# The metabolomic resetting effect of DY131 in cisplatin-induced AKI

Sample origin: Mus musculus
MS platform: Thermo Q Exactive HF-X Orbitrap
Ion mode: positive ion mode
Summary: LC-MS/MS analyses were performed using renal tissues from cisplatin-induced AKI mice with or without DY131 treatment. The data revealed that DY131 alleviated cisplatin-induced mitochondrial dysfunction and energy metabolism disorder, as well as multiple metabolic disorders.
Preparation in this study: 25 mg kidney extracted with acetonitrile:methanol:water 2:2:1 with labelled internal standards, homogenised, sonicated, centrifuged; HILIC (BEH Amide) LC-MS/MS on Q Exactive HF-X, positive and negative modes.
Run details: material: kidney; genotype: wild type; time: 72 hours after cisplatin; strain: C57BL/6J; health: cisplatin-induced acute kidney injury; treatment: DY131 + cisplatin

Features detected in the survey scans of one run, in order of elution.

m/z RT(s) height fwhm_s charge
97.0 189 1.5e5 4 -
340.1 190 3.5e5 5 -
102.1 190 3.0e5 19 -
283.0 190 1.6e5 4 -
719.1 191 3.3e5 7 -
285.1 191 2.5e5 18 -
446.1 191 1.7e5 4 -
207.0 191 1.5e5 5 -
210.0 191 9.2e4 5 -
555.2 191 8.7e4 8 -
240.1 192 3.8e5 4 -
342.1 192 1.3e5 5 -
154.0 192 1.2e5 13 -
766.5 192 9.0e4 13 -
150.1 192 6.6e4 8 -
239.1 193 3.8e5 6 -
251.1 193 3.1e5 4 -
194.1 193 2.1e5 5 -
265.1 193 4.4e4 5 -
572.3 194 2.1e5 4 -
147.0 194 2.1e5 25 -
97.0 194 2.1e5 6 -
113.0 194 1.9e5 15 -
247.1 194 1.8e5 14 -
124.1 194 1.6e5 16 -
768.6 194 1.1e5 12 -
153.1 194 1.1e5 31 -
788.6 194 1.0e5 6 -
170.1 194 7.2e4 15 -
210.2 194 6.2e4 4 -
80.0 194 5.8e4 24 -
143.1 194 4.9e4 13 -
101.1 195 3.6e5 22 -
729.6 195 3.2e5 5 1
326.1 195 2.1e5 15 -
757.6 195 1.9e5 7 -
116.1 195 8.1e4 17 -
207.2 195 8.0e4 5 -
127.1 195 8.0e4 25 -
96.0 195 6.3e4 28 -
834.6 195 6.2e4 4 -
554.3 196 2.9e5 4 -
279.2 196 1.6e5 5 -
257.1 196 1.2e5 4 -
744.6 196 5.7e4 9 -
182.0 197 2.8e5 22 -
530.3 197 2.4e5 4 -
482.4 197 1.8e5 5 -
167.1 197 1.5e5 16 -
717.6 197 8.7e4 5 -
209.1 197 4.0e4 11 -
721.5 198 1.3e5 5 -
724.5 198 1.0e5 6 -
723.0 198 9.6e4 6 -
343.3 198 9.4e4 5 -
97.0 199 1.8e5 10 -
248.1 199 1.6e5 5 -
722.5 199 1.5e5 5 -
722.0 199 1.1e5 5 -
195.0 199 1.0e5 22 -
225.0 199 8.6e4 13 -
242.1 200 3.1e5 5 1
470.3 200 3.0e5 4 -
174.1 200 2.7e5 4 -
370.2 200 9.4e4 9 -
390.8 200 8.1e4 5 -
676.5 200 5.8e4 6 -
93.3 200 3.3e4 7 -
206.1 201 3.4e5 22 -
220.0 201 3.0e5 9 -
169.1 201 2.7e5 20 -
201.0 201 1.8e5 21 -
88.1 202 2.1e5 16 -
358.2 202 1.9e5 5 -
140.1 202 1.5e5 15 -
74.1 202 8.3e4 13 -
158.1 202 8.1e4 5 -
183.1 202 5.7e4 7 -
148.1 202 5.6e4 8 -
835.7 202 1.3e5 4 -
328.2 202 1.0e5 17 -
315.2 202 8.8e4 6 -
180.1 202 7.7e4 18 -
310.2 202 6.0e4 20 -
149.1 202 5.1e4 10 -
126.1 203 2.0e5 15 -
833.6 203 1.9e5 4 1
90.1 203 1.1e5 19 -
303.1 203 1.1e5 16 -
194.2 203 8.1e4 9 -
849.6 203 7.0e4 4 -
98.1 203 5.7e4 26 -
783.6 204 3.3e5 7 -
237.2 204 7.0e4 14 -
162.1 205 2.9e5 6 -
177.1 205 1.6e5 9 -
186.0 205 1.1e5 4 -
356.3 205 1.1e5 4 -
450.8 205 1.0e5 4 -
324.1 205 9.1e4 5 -
83.1 206 2.7e5 27 -
450.3 206 2.6e5 4 -
226.2 206 2.0e5 10 -
171.1 206 1.6e5 97 -
386.3 206 1.4e5 5 -
187.1 206 6.9e4 15 -
208.2 207 3.0e5 17 -
84.1 207 2.7e5 34 -
207.1 207 1.0e5 12 -
163.1 207 1.0e5 10 -
717.6 208 3.2e5 5 -
436.4 208 3.0e5 4 -
715.6 208 1.9e5 5 -
271.1 208 1.1e5 4 -
394.3 208 8.2e4 6 -
140.0 209 3.1e5 22 -
741.5 209 3.0e5 6 1
722.5 209 2.6e5 5 -
721.5 209 2.1e5 5 -
245.2 209 1.6e5 5 -
434.3 209 1.5e5 6 -
383.8 209 1.3e5 5 -
391.3 209 1.0e5 7 -
86.1 210 3.0e5 15 -
390.8 210 2.8e5 5 -
723.0 210 2.5e5 5 -
722.0 210 2.5e5 5 -
392.3 210 2.3e5 5 -
739.5 210 1.7e5 5 1
90.1 210 7.0e4 10 -
687.5 211 1.7e5 4 -
540.3 211 1.5e5 5 -
122.5 211 1.5e5 22 -
842.6 211 1.4e5 6 -
673.5 211 3.9e5 4 -
144.0 211 2.2e5 3 -
209.2 211 5.4e4 14 -
608.5 212 3.4e5 5 -
177.1 212 1.0e5 5 -
225.0 212 7.6e4 5 -
163.0 212 4.9e4 5 -
647.5 213 1.1e5 5 -
237.2 213 7.8e4 5 -
649.5 214 2.6e5 4 -
609.5 214 2.2e5 4 -
926.6 214 1.4e5 4 -
194.2 214 9.1e4 7 -
911.6 215 3.6e5 4 -
585.5 215 2.0e5 5 -
856.5 215 8.6e4 5 -
115.1 215 7.7e4 6 -
885.5 216 2.7e5 5 -
342.3 216 1.0e5 4 -
859.5 217 3.5e5 5 -
518.3 217 3.3e5 4 -
883.5 217 3.2e5 4 1
315.1 217 2.9e5 8 -
166.1 217 2.6e5 5 -
298.1 217 2.1e5 7 -
89.1 217 9.0e4 4 -
719.6 218 2.7e5 4 1
721.6 218 2.2e5 5 -
597.5 218 1.0e5 7 -
840.6 219 1.5e5 5 -
231.2 219 1.1e5 5 -
187.1 219 8.6e4 15 -
880.6 220 1.3e5 4 -
89.1 220 8.8e4 31 -
264.1 220 7.1e4 5 -
562.3 221 2.7e5 8 -
584.4 221 2.4e5 12 -
118.1 221 9.1e4 9 -
337.3 221 2.4e5 4 -
333.1 221 1.4e5 22 -
852.6 221 1.3e5 6 -
182.0 221 1.3e5 16 -
584.9 221 1.3e5 15 -
604.5 223 2.5e5 9 -
132.1 223 1.9e5 9 -
562.8 223 7.3e4 6 -
606.9 224 2.6e5 13 -
594.3 224 2.2e5 4 -
762.5 224 2.0e5 5 -
86.1 224 1.6e5 14 -
200.0 224 7.7e4 4 -
220.0 226 9.5e4 8 -
238.2 226 9.5e4 6 -
339.3 227 2.9e5 5 -
95.1 227 1.7e5 4 -
281.1 227 6.1e4 9 -
619.9 228 1.1e5 6 -
597.9 228 8.4e4 5 -
90.1 228 6.2e4 10 -
806.6 229 2.8e5 5 1
792.6 229 2.2e5 6 1
194.2 229 6.3e4 8 -
199.2 229 4.2e4 6 -
436.3 230 1.3e5 4 -
108.1 230 1.2e5 8 -
126.1 230 7.9e4 9 -
163.1 230 7.2e4 8 -
256.3 230 6.4e4 10 -
282.3 230 4.6e4 6 -
102.1 230 2.3e5 12 -
267.1 230 1.1e5 4 -
209.2 230 4.3e4 6 -
834.6 230 3.5e4 4 -
169.1 231 2.2e5 60 -
464.3 231 1.8e5 8 -
223.1 231 1.5e5 7 -
310.2 231 1.1e5 6 -
177.1 231 1.0e5 11 -
272.1 231 8.8e4 6 -
140.1 231 6.7e4 6 -
225.0 231 6.0e4 7 -
135.6 231 6.0e4 6 -
322.2 231 5.1e4 5 -
81.0 231 3.4e4 9 -
288.2 232 3.5e5 4 -
386.3 232 1.9e5 5 -
231.1 232 1.2e5 4 -
116.1 232 7.6e4 8 -
130.1 232 4.9e4 8 -
154.0 232 4.0e4 7 -
235.1 232 3.1e4 6 -
248.2 233 3.7e5 5 -
557.3 233 9.0e4 9 -
217.1 233 6.5e4 5 -
226.2 234 1.9e5 6 -
384.3 234 1.8e5 4 -
498.6 234 6.8e4 6 -
174.1 234 5.6e4 5 -
98.1 234 4.7e4 9 -
193.1 234 3.0e4 5 -
540.3 235 3.8e5 3 -
153.1 235 7.5e4 10 -
422.1 236 1.5e5 7 -
170.1 236 1.2e5 7 -
408.1 236 9.2e4 8 -
327.1 237 2.8e5 5 -
556.6 237 1.5e5 5 -
379.1 237 1.5e5 6 -
94.0 237 1.2e5 6 -
160.1 237 1.2e5 5 -
513.0 240 2.5e5 12 -
528.3 240 1.7e5 8 -
108.1 241 1.3e5 54 -
124.1 241 8.0e4 44 -
332.1 242 3.8e5 8 -
102.1 242 2.8e5 43 -
83.1 242 2.0e5 49 -
101.1 242 1.9e5 45 -
252.1 242 1.1e5 5 -
199.1 242 9.0e4 5 -
543.0 242 3.0e5 8 -
528.0 242 2.8e5 16 -
177.1 242 1.1e5 18 -
211.0 242 6.1e4 5 -
187.1 242 5.1e4 48 -
557.7 243 3.6e5 16 -
536.7 243 1.2e5 6 -
153.1 243 7.3e4 7 -
770.9 243 6.7e4 8 -
252.2 243 4.9e4 9 -
566.0 244 1.7e5 7 -
551.3 244 1.6e5 13 -
166.1 244 6.9e4 8 -
522.0 244 6.8e4 7 -
140.1 244 6.2e4 14 -
207.1 244 5.6e4 12 -
572.4 245 3.8e5 16 -
551.7 245 1.4e5 10 -
872.0 245 1.3e5 14 -
132.1 245 7.2e4 21 -
771.4 245 4.6e4 7 -
74.0 245 2.4e4 9 -
580.7 246 1.3e5 9 -
581.0 246 1.2e5 15 -
216.1 246 9.8e4 12 -
288.2 246 6.5e4 6 -
185.0 247 6.5e4 25 -
176.1 247 5.2e4 14 -
180.1 247 4.3e4 21 -
256.3 247 3.3e4 5 -
587.0 248 3.8e5 15 -
595.7 248 1.1e5 13 -
272.1 248 8.8e4 17 -
610.0 248 8.3e4 14 -
225.0 248 7.2e4 21 -
135.6 248 5.7e4 18 -
184.0 248 2.8e4 11 -
100.0 249 3.7e5 9 -
616.4 249 3.5e5 14 -
914.5 249 3.1e5 14 1
200.1 249 2.6e5 7 -
915.1 249 2.5e5 15 1
937.1 249 1.6e5 16 -
148.0 249 1.6e5 8 -
198.1 249 1.2e5 6 -
610.4 249 8.3e4 11 -
483.3 249 4.6e4 4 -
81.0 249 4.0e4 18 -
528.7 249 3.4e4 4 -
228.2 249 2.8e4 8 -
234.2 249 2.6e4 8 -
645.4 250 2.9e5 14 -
958.6 250 1.2e5 16 -
332.2 250 1.1e5 4 -
815.0 250 6.4e4 6 -
80.0 250 4.7e4 9 -
256.3 250 4.4e4 6 -
505.3 250 3.8e4 10 -
359.1 250 3.0e4 11 -
601.7 251 3.5e5 15 -
936.6 251 1.9e5 15 1
631.1 251 1.9e5 16 -
162.1 251 7.4e4 12 -
90.1 251 7.3e4 14 -
236.1 251 3.5e4 19 -
174.0 252 2.8e5 4 -
190.0 252 1.9e5 4 -
203.1 252 1.5e5 4 -
959.1 252 1.2e5 8 -
646.1 252 8.9e4 14 -
215.1 252 3.4e4 6 -
217.0 252 2.3e4 12 -
566.3 253 1.2e5 13 -
131.1 253 6.9e4 4 -
624.7 253 6.3e4 9 -
218.1 253 5.6e4 7 -
255.1 253 3.6e4 19 -
959.6 253 7.7e4 14 -
271.1 253 7.6e4 13 -
528.0 253 6.7e4 4 -
527.3 253 4.3e4 4 -
596.0 253 3.4e4 10 -
212.2 253 3.2e4 35 -
340.1 253 2.6e4 7 -
660.1 254 2.5e5 10 -
659.7 254 2.4e5 15 1
674.4 254 1.9e5 13 -
226.2 254 1.2e5 9 -
689.1 254 1.1e5 14 1
595.4 254 1.1e5 13 -
675.1 254 1.0e5 12 -
980.6 254 9.2e4 14 1
281.1 254 7.8e4 28 -
1003.1 254 5.2e4 14 -
195.0 254 4.5e4 22 -
1025.1 254 3.9e4 7 -
549.3 254 3.7e4 7 -
1024.6 254 3.5e4 10 -
571.3 254 3.3e4 10 -
309.2 254 2.7e4 4 -
253.1 254 2.6e4 6 -
298.1 255 3.2e5 50 -
175.0 255 2.2e5 18 -
182.0 255 1.3e5 26 -
1002.6 255 4.3e4 12 -
150.0 255 3.6e4 23 -
209.2 255 3.2e4 20 -
806.6 256 2.6e5 7 1
792.6 256 2.3e5 7 1
758.6 256 1.2e5 7 -
784.5 256 5.8e4 11 -
704.4 256 5.0e4 9 -
288.2 256 4.9e4 8 -
168.1 256 2.9e4 32 -
938.1 257 3.7e4 14 -
250.0 257 3.5e4 5 -
157.1 258 5.7e4 29 -
230.1 258 5.7e4 6 -
211.1 258 2.8e4 21 -
316.2 259 8.9e4 6 -
981.1 259 7.1e4 14 -
154.0 259 4.2e4 23 -
645.1 260 2.8e5 15 -
84.1 260 2.3e5 38 -
184.1 260 2.0e5 6 -
645.7 260 1.6e5 16 -
660.4 260 1.5e5 14 -
162.1 260 1.3e5 16 -
570.3 260 8.0e4 5 -
259.1 260 7.4e4 6 -
117.1 260 6.4e4 7 -
719.1 260 3.2e4 13 -
355.1 261 3.7e5 4 -
160.1 261 3.3e5 4 1
674.7 261 1.6e5 14 -
689.4 261 1.3e5 14 -
704.1 261 9.7e4 9 -
263.1 261 8.9e4 8 -
282.0 261 7.6e4 4 -
718.4 261 6.8e4 7 -
675.4 261 6.1e4 12 -
479.3 261 6.1e4 5 -
215.0 261 6.0e4 12 -
568.3 261 5.8e4 4 -
234.0 261 5.4e4 5 -
143.1 261 4.2e4 21 -
